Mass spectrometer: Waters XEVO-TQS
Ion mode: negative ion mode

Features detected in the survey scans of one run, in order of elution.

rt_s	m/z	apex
8	94.809	2.1e6
14	190.931	4.7e6
14	190.739	3.9e6
14	190.867	3.5e6
14	363.816	2.9e6
14	190.803	2.8e6
14	384.689	1.9e6
14	190.611	1.3e6
14	78.606	8.9e5
16	311.056	2.3e6
16	310.992	1.8e6
16	283.011	1.5e6
16	97.178	1.4e6
16	365.161	1.2e6
16	177.227	1.2e6
16	96.602	9.3e5
20	283.203	1.5e6
20	282.947	9.3e5
22	116.903	7.0e5
24	324.951	1.8e6
24	147.322	1.4e6
24	60.482	1.1e6
24	172.809	7.7e5
27	194.965	1.4e6
27	258.743	7.1e5
29	172.937	1.1e6
29	326.103	1.0e6
31	338.909	1.0e6
33	146.937	2.6e6
33	283.267	9.0e5
33	255.029	8.0e5
35	95.193	2.1e6
35	297.354	6.2e5
37	146.873	3.1e6
37	339.485	1.1e6
37	283.459	8.1e5
39	78.990	6.7e5
39	168.966	6.1e5
39	255.157	6.0e5
41	195.221	1.2e6
